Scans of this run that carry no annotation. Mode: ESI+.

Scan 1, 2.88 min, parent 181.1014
major (40-100%) | 110.055, 122.062
moderate (10-40%) | 136.072, 123.106, 124.051, 120.067, 103.087, 113.958, 117.050, 134.066, 123.050, 125.101, 104.043, 112.038, 97.972, 118.939, 121.024, 96.034
minor (0-10%) | 125.038

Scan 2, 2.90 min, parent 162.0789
major (40-100%) | 105.072, 108.062, 100.071
moderate (10-40%) | 106.061, 103.034, 93.037, 130.075, 134.054, 135.056, 131.063
minor (0-10%) | 144.932

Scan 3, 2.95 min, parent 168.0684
major (40-100%) | 125.066, 110.053, 94.057, 96.035, 108.051
moderate (10-40%) | 150.060, 105.054, 106.062, 107.081, 112.071, 122.061, 120.095
minor (0-10%) | 120.024, 123.073, 124.038

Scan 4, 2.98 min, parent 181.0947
major (40-100%) | 122.060, 106.057, 121.065, 123.083, 112.043, 118.061, 101.105, 96.001, 110.078
moderate (10-40%) | 99.936, 165.067, 107.988, 108.075, 109.873, 97.072, 132.022, 96.929
minor (0-10%) | 96.999

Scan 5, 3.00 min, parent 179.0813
major (40-100%) | 105.038, 91.046, 106.044, 110.057, 122.079, 108.083, 89.040, 131.060, 162.070, 96.040, 160.110, 95.058
moderate (10-40%) | 123.090, 103.033, 117.056, 118.045, 132.057, 116.950, 152.082, 107.959, 95.963, 161.872

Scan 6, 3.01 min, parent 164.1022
major (40-100%) | 120.045, 121.048, 105.065, 103.058, 106.079, 93.035, 119.048
moderate (10-40%) | 123.099, 94.033, 135.068, 107.043, 122.057, 149.078, 145.068, 101.076

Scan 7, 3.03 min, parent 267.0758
major (40-100%) | 107.048, 110.066, 140.106, 91.049, 120.078, 165.130, 124.963, 116.063, 86.055, 114.073, 103.055, 136.061, 85.073, 95.078, 173.072, 96.038, 127.079
moderate (10-40%) | 98.093, 134.061, 160.023, 105.066, 123.075

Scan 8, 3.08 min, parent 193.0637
major (40-100%) | 105.064, 124.052, 131.061, 136.077, 109.075, 106.057, 122.060, 177.971, 123.008
moderate (10-40%) | 118.062, 97.052, 94.062, 102.032, 119.060, 146.077, 120.059, 95.064, 98.957, 132.063, 90.009, 116.000, 136.901

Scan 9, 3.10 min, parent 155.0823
major (40-100%) | 115.079, 98.054, 99.079, 127.084, 95.057
moderate (10-40%) | 128.099, 97.074, 93.037, 100.095, 113.984, 109.061, 107.053, 137.039, 98.920
minor (0-10%) | 104.964

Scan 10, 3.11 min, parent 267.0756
major (40-100%) | 123.081, 98.095, 95.081, 111.052, 136.061
moderate (10-40%) | 107.059, 124.082, 180.975, 265.038, 140.027, 141.104, 97.020, 110.052, 137.077, 105.057, 127.084, 140.104, 88.014, 109.048, 160.093
minor (0-10%) | 102.138, 123.017

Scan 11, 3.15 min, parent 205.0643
major (40-100%) | 96.041
moderate (10-40%) | 103.048, 101.054, 104.048, 108.055
minor (0-10%) | 146.054, 117.087, 136.075, 100.075, 110.028, 110.063, 118.061, 106.097, 128.979, 132.068, 94.058, 95.057, 141.088, 86.071, 105.072, 134.049, 112.033

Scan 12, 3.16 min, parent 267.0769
major (40-100%) | 267.080, 103.053, 113.040, 108.042, 119.034, 95.082, 133.078
moderate (10-40%) | 107.082, 171.086, 140.096, 147.114, 98.087, 131.070, 110.066, 56.976, 96.086, 113.936, 122.055, 102.034, 123.088, 93.047, 105.117

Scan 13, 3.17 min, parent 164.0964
major (40-100%) | 105.066, 94.062, 118.063, 121.052, 164.097
moderate (10-40%) | 145.060, 108.061, 96.056, 120.041, 92.016, 107.032, 93.035, 106.079, 107.094, 95.055, 99.943, 99.985, 136.053, 123.073

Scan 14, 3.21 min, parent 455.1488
major (40-100%) | 267.076
moderate (10-40%) | 110.078, 303.018, 268.071
minor (0-10%) | 301.017, 300.086, 455.145, 365.071, 101.022, 299.121, 269.056, 114.117, 124.085, 368.167, 315.018, 380.077, 277.066, 98.051, 381.073, 170.106, 193.059, 336.030

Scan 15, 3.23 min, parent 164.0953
major (40-100%) | 105.065, 121.048, 120.040, 103.046, 107.038
moderate (10-40%) | 122.063, 118.059, 119.055, 90.042, 94.062, 95.032, 137.081, 106.051, 109.048, 145.075, 152.036, 149.071, 108.050
minor (0-10%) | 133.069

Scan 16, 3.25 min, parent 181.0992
major (40-100%) | 106.060, 97.971
moderate (10-40%) | 138.155, 121.058, 101.022, 138.052, 112.039, 118.013, 113.960, 161.104, 166.037, 122.055, 109.049, 108.876, 126.126, 107.025, 153.050
minor (0-10%) | 124.049, 125.066

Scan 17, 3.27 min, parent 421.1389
major (40-100%) | 287.039, 267.082, 305.056, 276.153, 328.065, 122.070
moderate (10-40%) | 275.099, 265.063, 319.063, 209.851, 295.076, 133.078, 108.073, 126.058, 130.056, 274.123, 291.248, 272.063, 124.109, 152.033, 291.073, 191.047

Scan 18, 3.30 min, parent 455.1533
major (40-100%) | 267.075
moderate (10-40%) | 268.081, 123.071
minor (0-10%) | 343.106, 298.048, 110.079, 455.154, 303.042, 310.009, 119.029, 328.069, 297.095, 269.125, 276.137, 282.988, 311.181, 381.082, 122.067, 333.034, 247.078, 299.061, 308.981

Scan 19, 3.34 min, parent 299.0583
major (40-100%) | 123.076, 108.041, 106.074, 109.046, 110.032, 282.124, 297.116, 153.041
moderate (10-40%) | 281.113, 151.927, 132.047, 299.057, 292.022, 137.032, 129.068, 135.065, 280.115, 283.271, 285.054, 120.062, 99.090, 100.105

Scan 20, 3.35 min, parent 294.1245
major (40-100%) | 294.126, 121.078
moderate (10-40%) | 106.048, 136.068, 101.083, 107.060, 100.114, 111.063, 218.075, 277.075
minor (0-10%) | 156.985, 292.131, 272.947, 113.038

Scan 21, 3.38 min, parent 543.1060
major (40-100%) | 299.060
moderate (10-40%) | 300.093, 298.115, 317.018, 123.083, 340.040, 301.088, 433.114, 302.109, 315.025, 297.111, 152.057, 124.075, 294.051, 282.131, 479.120, 271.221, 452.096, 281.105, 334.047, 365.893, 270.069

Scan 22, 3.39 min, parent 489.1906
major (40-100%) | 125.069
moderate (10-40%) | 181.100, 245.098
minor (0-10%) | 126.071, 108.049, 144.044, 453.020, 96.040, 182.106, 376.020, 118.078, 98.064, 143.005, 247.083, 110.058, 283.051, 357.191, 153.097, 199.131, 344.160, 348.025, 122.057

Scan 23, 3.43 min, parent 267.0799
major (40-100%) | 267.081
moderate (10-40%) | 265.114, 107.055, 124.075, 112.013, 153.033, 106.001, 161.140, 62.070, 119.050
minor (0-10%) | 265.224

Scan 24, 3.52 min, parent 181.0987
major (40-100%) | 153.095, 125.064, 107.068, 119.044
moderate (10-40%) | 137.083, 106.083, 121.072, 92.084
minor (0-10%) | 166.047

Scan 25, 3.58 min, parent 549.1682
major (40-100%) | 267.082, 303.131, 305.106
moderate (10-40%) | 433.113, 306.096, 302.114, 304.134, 289.072, 268.085, 435.110, 308.118, 437.084, 307.087, 304.957, 434.115, 146.042, 530.360, 329.163, 472.077, 108.062, 322.116, 358.016

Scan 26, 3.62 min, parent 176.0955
major (40-100%) | 133.075, 91.026, 108.072, 121.063, 93.049, 176.096
moderate (10-40%) | 109.077, 131.062, 146.081, 85.004, 130.084, 106.064, 157.078, 95.070, 104.992

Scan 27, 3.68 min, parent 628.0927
major (40-100%) | 384.004, 386.044
moderate (10-40%) | 311.004, 384.994, 387.124, 382.144, 269.981, 301.049, 366.112, 544.095, 267.087, 295.016, 383.151, 513.137, 419.036, 628.091, 356.367, 260.079, 245.100, 112.070, 385.106, 499.104

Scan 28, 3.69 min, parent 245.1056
major (40-100%) | 125.070
moderate (10-40%) | 181.101, 98.057
minor (0-10%) | 126.071, 182.102, 153.096, 114.053, 97.069, 108.076, 111.059

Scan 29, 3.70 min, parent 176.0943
major (40-100%) | 92.048, 93.055, 141.033, 127.035, 104.058, 94.079, 118.047, 91.030, 134.049
moderate (10-40%) | 116.067, 130.062, 117.042, 121.072, 126.043, 106.073, 100.976, 133.067, 132.060
minor (0-10%) | 127.160

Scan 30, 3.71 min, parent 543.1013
major (40-100%) | 543.102
moderate (10-40%) | 317.022, 299.016, 479.113, 267.073, 300.121, 253.028
minor (0-10%) | 340.031, 298.115, 301.053, 297.119, 301.127, 346.013, 123.078, 281.108, 296.152, 385.064, 540.105, 302.092, 318.022, 387.051, 541.115

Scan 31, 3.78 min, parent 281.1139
major (40-100%) | 281.110
moderate (10-40%) | 123.079, 124.081
minor (0-10%) | 122.074, 266.064, 262.081, 107.054, 266.943, 108.056, 112.108, 97.038, 111.080, 101.028, 120.052, 129.982, 265.091, 100.074, 119.070, 94.066, 113.048, 138.090, 121.078

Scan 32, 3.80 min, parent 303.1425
major (40-100%) | 303.145
minor (0-10%) | 285.127, 269.103, 123.068, 258.122, 108.999, 136.031, 132.042, 95.055, 114.048, 139.067, 274.081, 98.060, 138.052, 286.227, 284.132, 260.115, 257.148, 288.078, 101.986, 301.137, 112.111

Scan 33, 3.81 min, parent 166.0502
major (40-100%) | 120.079, 106.063, 105.071, 123.033, 95.054
moderate (10-40%) | 107.057, 130.072, 151.013, 113.104, 133.047, 148.050, 122.066, 103.049
minor (0-10%) | 104.989

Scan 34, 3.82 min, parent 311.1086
major (40-100%) | 293.162, 107.053, 269.021
moderate (10-40%) | 294.154, 119.063, 98.090, 296.074, 291.126, 99.059, 287.036, 120.049, 136.075, 115.071, 100.072, 309.171, 98.946
minor (0-10%) | 137.994, 109.066, 108.081, 250.115, 266.124, 279.211

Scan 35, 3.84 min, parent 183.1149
major (40-100%) | 104.048, 110.058, 120.081, 109.062, 166.045, 121.072, 122.064, 117.058, 137.066
moderate (10-40%) | 113.969, 94.057, 95.014, 164.154, 115.069, 104.120, 135.102, 111.988, 79.036, 108.035
minor (0-10%) | 100.066

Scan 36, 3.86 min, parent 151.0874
major (40-100%) | 107.050, 91.052, 88.992, 135.087
moderate (10-40%) | 106.017, 137.104
minor (0-10%) | 130.908

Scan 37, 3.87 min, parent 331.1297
major (40-100%) | 267.130
moderate (10-40%) | 329.161, 312.089, 124.063, 109.072, 315.134, 266.083, 121.054, 270.095, 301.067, 275.070, 107.047
minor (0-10%) | 165.981, 313.054, 262.052, 291.207, 311.079, 136.041, 210.099, 255.050, 153.150, 220.238

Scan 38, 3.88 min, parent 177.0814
major (40-100%) | 100.074, 93.055
moderate (10-40%) | 177.079, 117.049, 108.041, 104.047, 110.078, 154.948, 150.105, 101.074, 136.074, 128.035, 131.055, 91.032, 141.035, 121.079, 122.081, 57.030, 134.060
minor (0-10%) | 129.041, 145.062, 132.065

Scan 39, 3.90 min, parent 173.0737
major (40-100%) | 103.059, 130.064, 102.047
moderate (10-40%) | 112.035, 129.047, 104.048, 101.033, 117.056, 99.018, 114.036, 128.053, 97.961, 131.038, 114.111, 108.066, 136.023, 100.070, 126.030, 131.091, 93.042, 105.066, 118.063

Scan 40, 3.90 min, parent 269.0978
major (40-100%) | 123.056, 120.041, 118.071, 128.049, 107.048, 112.019, 113.036, 165.054, 191.042, 91.059, 124.094, 100.069, 94.046, 253.116, 267.098, 94.995
moderate (10-40%) | 136.064, 142.882, 130.058, 139.068, 109.972, 169.053

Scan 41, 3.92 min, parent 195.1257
major (40-100%) | 96.040, 95.049, 106.026, 92.042, 94.062, 136.091, 99.068, 100.068, 122.085, 123.057, 148.031
moderate (10-40%) | 113.074, 120.034, 97.006, 126.024, 91.022, 151.023, 107.063, 121.074, 124.074, 105.047, 103.054

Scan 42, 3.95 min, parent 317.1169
major (40-100%) | 299.093, 166.052, 253.110, 298.099, 300.107, 117.037, 124.070, 129.073, 138.051, 283.237, 125.080, 95.054, 102.033, 128.062, 301.016, 122.057, 271.139, 315.165, 113.027, 118.061, 135.050, 272.085

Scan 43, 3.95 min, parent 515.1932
major (40-100%) | 269.094
moderate (10-40%) | 267.080, 270.095
minor (0-10%) | 271.084, 268.093, 137.057, 264.064, 289.090, 315.110, 111.055, 265.115, 293.130, 263.136, 278.091, 418.252, 107.048, 138.090, 287.057, 353.007, 513.359, 284.066, 306.116

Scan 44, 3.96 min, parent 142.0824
major (40-100%) | 113.029
moderate (10-40%) | 112.023, 126.035
minor (0-10%) | 100.040, 85.004, 98.005, 97.122, 112.905, 124.029

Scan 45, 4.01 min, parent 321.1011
major (40-100%) | 123.073
moderate (10-40%) | 95.059, 144.050, 287.089, 262.088, 124.049, 130.065, 302.110, 110.065, 305.097, 266.107, 301.103, 304.097, 125.061, 303.133, 106.035, 319.159, 108.048, 286.075, 304.160, 275.079, 276.075

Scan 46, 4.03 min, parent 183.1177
major (40-100%) | 107.057, 94.057, 109.062, 125.065, 114.030, 99.094, 95.056, 124.021
moderate (10-40%) | 150.051, 104.058, 121.112, 112.039, 100.076, 108.070, 120.058, 138.022, 97.963, 123.088, 164.072, 118.994, 49.064, 98.996

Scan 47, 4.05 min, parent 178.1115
major (40-100%) | 106.040, 108.054, 178.110, 107.047, 135.067, 133.051
moderate (10-40%) | 134.057, 114.092, 100.073, 123.041, 121.063, 136.065
minor (0-10%) | 163.092, 122.067, 105.052, 94.051, 109.071, 120.044, 130.056, 137.065, 118.038, 95.058

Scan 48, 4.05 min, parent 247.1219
major (40-100%) | 99.088, 127.084, 101.068, 183.117
moderate (10-40%) | 108.078, 125.068, 121.078, 103.049, 110.070, 122.078, 184.126, 96.042, 99.019, 109.069, 82.061, 107.046, 136.062, 95.079, 133.049
minor (0-10%) | 157.048, 170.068, 137.069

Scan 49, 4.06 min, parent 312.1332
major (40-100%) | 110.040, 295.111, 109.069, 294.134
moderate (10-40%) | 180.094, 118.056, 107.050, 94.025, 119.059, 277.097, 278.060, 105.084, 122.081, 264.106, 100.017, 289.961, 118.139, 128.037, 153.063, 117.040, 100.074, 124.104

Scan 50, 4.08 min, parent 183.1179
major (40-100%) | 97.965
moderate (10-40%) | 141.139, 88.054, 105.048, 115.052, 95.053, 100.074, 109.006, 106.037, 124.076, 98.055, 127.044, 166.088, 103.928, 91.049
minor (0-10%) | 87.900, 111.098

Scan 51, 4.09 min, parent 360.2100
major (40-100%) | 360.211
moderate (10-40%) | 154.088, 343.179, 111.053, 342.188
minor (0-10%) | 98.085, 126.105, 107.071, 357.652, 286.123, 346.056, 119.050, 261.076, 323.016, 313.036, 170.038, 345.176, 315.193, 301.101, 293.107, 156.122, 266.121

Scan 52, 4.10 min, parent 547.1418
major (40-100%) | 547.134, 303.109
moderate (10-40%) | 302.115, 319.039, 299.108, 545.136, 300.107, 301.100, 435.107, 483.127, 102.052, 298.155, 348.032, 331.081, 288.107, 343.057, 388.085, 321.042, 111.060, 286.143, 294.091, 110.066

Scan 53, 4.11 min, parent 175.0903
major (40-100%) | 106.039, 104.046, 130.062, 107.049, 132.081, 108.046, 103.053, 131.065
moderate (10-40%) | 123.038, 133.045, 134.052, 94.048, 105.060, 100.072, 112.016, 159.067, 100.011, 145.073, 129.046, 146.109, 128.032, 115.061

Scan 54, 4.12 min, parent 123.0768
major (40-100%) | 100.108

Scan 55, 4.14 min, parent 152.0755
major (40-100%) | 107.048
moderate (10-40%) | 111.090, 96.086
minor (0-10%) | 106.983, 108.045, 107.936, 109.091, 113.010, 94.063

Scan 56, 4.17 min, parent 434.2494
major (40-100%) | 434.248
moderate (10-40%) | 263.160
minor (0-10%) | 127.077, 98.089, 154.094, 417.210, 316.129, 432.194, 287.142, 342.153, 130.062, 98.989, 282.096, 264.170, 322.137, 349.037, 148.071, 379.145, 432.075, 172.097, 309.087, 111.053

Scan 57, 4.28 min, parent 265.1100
major (40-100%) | 265.110, 122.071
moderate (10-40%) | 140.073, 263.114, 113.046, 145.084, 232.062, 115.042, 130.075, 121.035, 176.099
minor (0-10%) | 127.046, 116.059, 99.024, 119.058, 105.922, 111.052, 111.991, 123.995, 110.060, 126.026, 139.846

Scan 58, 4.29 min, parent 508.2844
major (40-100%) | 508.282
moderate (10-40%) | 337.200, 122.071, 285.141, 277.117
minor (0-10%) | 279.126, 269.084, 274.142, 390.079, 147.033, 151.020, 296.125, 307.024, 470.053, 493.079, 401.063, 455.989, 121.059, 286.123, 265.068, 364.063, 431.103

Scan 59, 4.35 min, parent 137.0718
major (40-100%) | 120.041
moderate (10-40%) | 94.058, 109.068, 95.056, 92.056, 116.963, 91.047, 96.058, 93.050, 121.083
minor (0-10%) | 121.021

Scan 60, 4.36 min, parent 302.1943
major (40-100%) | 102.087
moderate (10-40%) | 300.115, 123.110, 105.057, 283.190, 117.068, 150.040, 97.046, 101.056, 270.088, 286.143, 118.061, 268.112, 271.092, 275.142, 266.156, 132.044, 103.060, 131.048, 285.168, 110.072, 145.066

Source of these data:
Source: Bacteria (unidentified marine isolate)
Acquired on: micrOTOF-Q II
Sample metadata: material: bacterial culture extract; method: C18 reverse phase, ESI positive, micrOTOF-Q II; insecticidal activity class: C; medium: A1 liquid medium; extract: ethyl acetate
Data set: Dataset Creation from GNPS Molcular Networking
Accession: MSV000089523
